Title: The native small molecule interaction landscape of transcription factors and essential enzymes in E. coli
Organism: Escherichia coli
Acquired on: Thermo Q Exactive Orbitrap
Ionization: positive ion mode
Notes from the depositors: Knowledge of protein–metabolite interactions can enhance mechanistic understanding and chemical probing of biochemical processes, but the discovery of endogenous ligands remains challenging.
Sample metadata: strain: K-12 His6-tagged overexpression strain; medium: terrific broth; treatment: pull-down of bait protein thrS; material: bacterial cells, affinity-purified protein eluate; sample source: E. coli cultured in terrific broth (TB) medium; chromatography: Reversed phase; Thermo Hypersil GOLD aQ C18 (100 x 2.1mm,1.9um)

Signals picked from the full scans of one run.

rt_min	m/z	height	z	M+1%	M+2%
8.33	676.498	5.6e5	1	40	-
8.33	616.477	5.6e5	1	38	-
8.35	632.471	4.3e5	-	-	-
8.35	588.445	2.1e5	-	-	-
8.37	1442.973	3.3e5	-	-	-
8.37	532.421	2.3e5	-	-	-
8.37	319.191	2.0e5	-	-	-
8.39	1220.813	2.1e6	-	-	-
8.39	1236.807	1.5e6	1	63	33
8.39	1309.892	1.0e6	1	67	31
8.39	1308.865	1.0e6	-	-	-
8.39	1353.918	9.3e5	1	69	-
8.39	1280.834	8.2e5	1	90	-
8.39	1324.859	7.7e5	-	-	-
8.39	1352.891	5.5e5	-	-	-
8.39	1397.944	5.4e5	-	-	-
8.39	1368.884	4.0e5	1	81	-
8.39	425.376	1.2e5	-	-	-
8.41	1000.682	6.3e6	1	62	20
8.41	1044.708	5.9e6	1	60	16
8.41	956.656	5.8e6	1	61	17
8.41	1088.734	4.8e6	1	59	-
8.41	912.630	4.6e6	1	63	17
8.41	1132.761	3.7e6	1	70	-
8.41	1016.676	3.3e6	1	54	24
8.41	1060.702	3.1e6	1	73	20
8.41	1176.786	3.1e6	1	55	-
8.41	972.650	2.9e6	1	56	18
8.41	1104.729	2.8e6	1	66	25
8.41	868.603	2.6e6	1	50	-
8.41	1148.755	2.5e6	1	61	25
8.41	928.624	1.9e6	1	67	20
8.41	1192.780	1.8e6	1	66	32
8.41	1264.839	1.3e6	-	-	-
8.41	1265.863	1.2e6	1	61	27
8.41	1222.847	1.0e6	1	45	-
8.41	884.598	9.5e5	1	50	-
8.41	824.577	8.8e5	-	-	-
8.41	1178.818	8.7e5	-	-	-
8.41	840.572	3.9e5	-	-	-
8.43	1134.795	9.7e5	-	-	-
8.43	938.674	8.9e5	1	66	-
8.43	1090.769	6.9e5	-	-	-
8.43	954.670	4.9e5	1	58	-
8.44	894.649	1.5e6	1	44	-
8.44	910.644	8.7e5	1	65	-
8.44	1058.723	6.0e5	-	-	-
8.44	1102.748	3.8e5	-	-	-
8.44	1146.777	3.4e5	-	-	-
8.46	850.623	2.6e6	1	55	-
8.46	118.090	8.4e5	-	-	-
8.46	970.671	5.2e5	-	-	-
8.46	1014.698	5.0e5	1	63	-
8.46	926.646	4.9e5	-	-	-
8.46	1118.744	4.4e5	-	-	-
8.46	1074.717	3.7e5	1	81	-
8.46	986.665	3.6e5	-	-	-
8.48	806.596	6.4e6	1	42	15
8.48	822.591	4.1e6	1	48	17
8.48	866.617	2.1e6	1	36	-
8.48	235.143	9.4e5	-	-	-
8.48	727.458	7.0e5	-	-	-
8.48	298.346	5.8e5	-	-	-
8.48	1030.692	4.2e5	-	-	-
8.48	1148.811	3.7e5	-	-	-
8.48	1279.881	3.5e5	-	-	-
8.48	487.405	3.1e5	-	-	-
8.50	762.570	8.6e6	1	47	20
8.50	778.565	5.4e6	1	47	20
8.50	223.254	8.8e5	-	-	-
8.50	118.087	8.2e5	-	-	-
8.50	518.406	1.7e5	-	-	-
8.52	718.544	1.3e7	1	44	11
8.52	734.539	8.2e6	1	48	13
8.52	704.529	8.6e5	-	-	-
8.52	683.432	7.2e5	1	39	-
8.52	307.258	2.6e5	-	-	-
8.54	674.518	1.4e7	1	42	11
8.54	690.513	9.4e6	1	33	10
8.54	646.487	6.6e6	1	40	12
8.54	660.503	1.4e6	1	37	-
8.54	595.380	1.2e6	1	22	-
8.54	639.406	1.1e6	-	-	-
8.54	118.149	3.1e5	-	-	-
8.54	655.380	2.6e5	-	-	-
8.54	199.217	1.5e5	-	-	-
8.56	630.492	1.0e7	1	38	12
8.56	602.461	3.4e6	1	32	-
8.56	616.477	1.1e6	1	45	-
8.56	551.354	8.6e5	-	-	-
8.56	572.450	8.4e5	-	-	-
8.56	611.355	4.0e5	-	-	-
8.58	586.466	3.5e6	1	40	-
8.58	558.435	1.2e6	-	-	-
8.58	507.328	6.5e5	-	-	-
8.58	514.409	5.4e5	-	-	-
8.58	567.328	2.7e5	-	-	-
8.60	463.302	3.9e5	-	-	-
8.64	324.170	2.1e5	-	-	-
8.66	285.289	3.2e6	1	16	-
